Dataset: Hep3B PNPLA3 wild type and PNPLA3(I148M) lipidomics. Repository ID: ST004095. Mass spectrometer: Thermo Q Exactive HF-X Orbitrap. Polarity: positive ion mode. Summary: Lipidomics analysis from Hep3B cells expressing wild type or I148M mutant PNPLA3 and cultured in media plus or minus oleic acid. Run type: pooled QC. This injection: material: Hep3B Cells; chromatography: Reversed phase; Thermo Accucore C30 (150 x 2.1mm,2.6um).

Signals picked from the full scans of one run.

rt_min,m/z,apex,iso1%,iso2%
19.95,1679.495,1.8e6,-,-
19.95,815.783,1.7e6,-,-
19.95,230.692,1.6e6,-,-
19.95,703.655,1.5e6,-,-
19.95,1458.038,1.1e6,-,-
19.95,730.661,9.9e5,-,-
19.96,535.472,7.6e6,39,-
19.96,1739.507,6.7e6,142,89
19.96,1713.491,5.5e6,117,-
19.96,1827.536,5.2e6,134,109
19.96,1652.479,4.3e6,56,-
19.96,923.896,3.9e6,-,-
19.96,905.753,3.5e6,69,-
19.96,1599.441,1.7e6,-,-
19.96,1478.079,1.3e6,-,-
19.98,561.487,5.8e6,56,-
19.98,978.811,5.5e6,59,-
19.98,623.503,4.2e6,48,-
19.98,1802.525,4.1e6,130,-
19.98,813.693,3.9e6,66,45
19.98,699.603,3.5e6,-,-
19.98,537.487,3.5e6,-,-
19.98,509.456,3.1e6,54,-
19.98,1663.472,3.1e6,109,57
19.98,1688.477,3.0e6,120,-
19.98,1625.458,2.9e6,116,-
19.98,1751.508,2.6e6,146,-
19.98,931.036,2.3e6,-,-
19.98,864.767,2.1e6,59,-
19.98,644.495,1.7e6,-,-
19.98,524.475,1.5e6,-,-
19.99,1475.068,7.4e6,80,47
19.99,901.725,6.9e6,62,-
19.99,551.503,6.5e6,32,-
19.99,839.710,6.3e6,61,-
19.99,890.780,3.5e6,60,-
19.99,916.795,3.3e6,-,-
19.99,917.698,2.5e6,79,-
19.99,953.809,2.1e6,-,-
19.99,1638.463,1.9e6,-,-
19.99,1451.058,1.9e6,-,-
19.99,719.648,1.5e6,-,-
19.99,880.743,1.1e6,-,-
20.01,1449.051,4.3e6,-,-
20.01,962.816,4.0e6,84,79
20.01,855.683,2.2e6,-,-
20.01,628.500,1.2e6,-,-
20.01,352.245,1.1e6,-,-
20.02,1743.528,1.5e6,-,-
20.02,556.441,1.3e6,-,-
20.02,904.790,7.8e5,-,-
20.04,865.725,6.2e6,46,-
20.04,891.740,3.4e6,65,-
20.04,587.503,2.0e6,-,-
20.04,942.811,1.3e6,-,-
20.07,1868.505,6.8e6,167,-
20.07,1006.841,3.3e6,89,-
20.07,760.583,1.7e6,-,-
20.07,419.315,1.1e6,-,-
20.07,701.582,9.8e5,-,-
20.07,907.723,7.6e5,-,-
20.08,945.730,7.3e6,82,35
20.08,916.633,3.5e6,-,-
20.08,933.074,3.3e6,-,-
20.08,972.748,2.6e6,-,-
20.08,934.094,2.3e6,-,-
20.08,384.326,1.1e6,-,-
20.10,984.877,6.7e6,-,-
20.10,683.608,4.6e6,51,-
20.10,966.845,4.2e6,-,-
20.10,965.828,3.3e6,-,-
20.10,971.745,2.6e6,-,-
20.10,369.351,1.8e6,-,-
20.10,1794.558,1.6e6,89,-
20.10,653.549,1.3e6,-,-
20.11,907.774,5.4e6,56,27
20.11,1768.540,3.8e6,57,-
20.11,1811.512,3.6e6,-,-
20.11,1836.528,2.6e6,121,96
20.11,920.717,2.3e6,-,-
20.11,231.196,2.1e6,-,-
20.11,231.203,2.1e6,-,-
20.11,933.789,1.8e6,71,-
20.13,1779.538,8.2e6,142,-
20.13,651.534,4.8e6,36,-
20.13,940.827,2.4e6,-,-
20.13,1883.598,2.3e6,-,-
20.13,917.620,1.9e6,-,-
20.13,231.447,1.6e6,-,-
20.13,224.698,1.5e6,-,-
20.14,881.756,4.2e6,61,-
20.14,599.503,4.1e6,48,-
20.14,702.651,2.3e6,-,-
20.14,224.692,1.7e6,-,-
20.16,1026.847,4.3e6,-,-
20.17,904.797,5.4e6,-,-
20.17,1703.505,4.5e6,139,-
20.19,856.052,6.2e6,62,-
20.19,841.581,5.6e6,-,-
20.20,1685.463,5.0e6,-,-
20.20,875.869,4.7e6,-,-
20.20,831.741,3.2e6,-,-
20.20,212.439,2.4e6,-,-
20.20,212.445,2.3e6,-,-
20.22,827.710,6.5e6,63,62
20.22,867.264,5.9e6,-,-
20.22,815.895,3.9e6,-,-
20.22,218.692,3.8e6,-,-
20.22,842.572,3.7e6,-,-
20.22,212.188,3.5e6,-,-
20.22,883.418,3.5e6,-,-
20.22,868.256,3.2e6,-,-
20.22,849.223,2.9e6,-,-
20.22,875.260,2.6e6,-,-
20.22,218.944,2.6e6,-,-
20.22,853.777,1.7e6,-,-
20.23,214.468,5.2e6,-,-
20.23,218.698,2.9e6,-,-
20.23,212.194,2.8e6,-,-
20.23,302.789,2.5e6,-,-
20.23,879.787,2.4e6,-,-
20.23,205.685,2.0e6,-,-
20.23,218.949,2.0e6,-,-
20.25,857.760,3.6e6,-,-
20.25,1684.463,3.2e6,-,-
20.26,801.694,2.8e6,-,-
20.26,302.793,2.6e6,-,-
20.28,1735.552,5.1e6,-,-
20.28,214.462,4.3e6,-,-
20.28,1737.498,3.3e6,-,-
20.28,1834.584,1.9e6,-,-
20.29,908.764,3.4e6,-,-
20.29,1781.555,3.2e6,-,-
20.29,1807.572,3.1e6,-,-
20.29,892.944,3.0e6,-,-
20.29,225.196,1.9e6,-,-
20.29,225.202,1.8e6,-,-
20.31,861.771,3.6e6,-,-
20.32,860.769,3.8e6,-,-
20.32,916.831,2.8e6,-,-
20.34,895.715,4.4e6,-,-
20.34,869.699,2.9e6,59,-
20.34,438.379,9.2e5,-,-
20.35,930.815,5.9e6,65,-
20.35,1693.520,4.1e6,137,100
20.35,1668.512,3.8e6,40,-
20.35,905.801,2.8e6,-,-
20.35,1763.510,2.7e6,-,-
20.35,699.604,2.5e6,-,-
20.37,1667.506,2.1e6,-,-
20.37,724.604,1.6e6,-,-
20.37,725.689,1.6e6,-,-
20.37,570.457,1.5e6,-,-
20.38,956.826,7.0e6,56,-
20.38,982.840,5.6e6,-,-
20.38,921.729,5.5e6,50,-
20.38,1835.599,5.1e6,86,61
20.38,947.744,4.1e6,65,-
20.38,909.785,3.7e6,-,-
20.38,1026.846,2.3e6,-,-
20.38,668.616,2.3e6,-,-
20.38,834.754,2.2e6,-,-
20.38,666.602,1.9e6,-,-
20.38,526.431,1.7e6,-,-
20.38,719.649,1.6e6,-,-
20.40,883.775,3.7e6,-,-
20.40,900.883,3.0e6,-,-
20.40,759.672,2.0e6,-,-
20.40,1788.529,1.9e6,120,-
20.40,419.315,1.5e6,-,-
20.41,990.850,2.2e6,-,-
20.43,1719.538,6.9e6,124,84
20.43,1054.879,6.3e6,62,-
20.43,944.827,6.0e6,68,-
20.43,909.730,2.6e6,-,-
20.43,910.734,2.5e6,-,-
20.43,1764.519,1.8e6,-,-
20.44,855.426,3.0e6,-,-
20.44,870.242,2.9e6,-,-
20.44,617.549,1.7e6,-,-
20.44,222.202,1.4e6,-,-
20.46,883.715,4.4e6,49,-
20.46,1712.487,3.2e6,114,59
20.46,1821.584,2.5e6,97,-
20.46,215.692,1.6e6,-,-
20.47,918.811,8.0e6,69,26
20.47,591.533,5.0e6,50,-
20.47,1795.568,3.1e6,102,-
20.47,1687.483,2.3e6,-,-
20.47,703.656,1.6e6,-,-
20.47,1776.520,1.5e6,135,-
20.47,482.405,1.4e6,-,-
20.49,857.699,3.2e6,-,-
20.49,963.906,2.1e6,71,-
20.49,1752.520,1.3e6,-,-
20.50,893.802,2.8e6,-,-
20.50,1860.603,2.1e6,-,-
20.50,955.777,2.1e6,72,-
20.50,658.596,1.9e6,-,-
20.52,1630.497,6.1e6,50,-
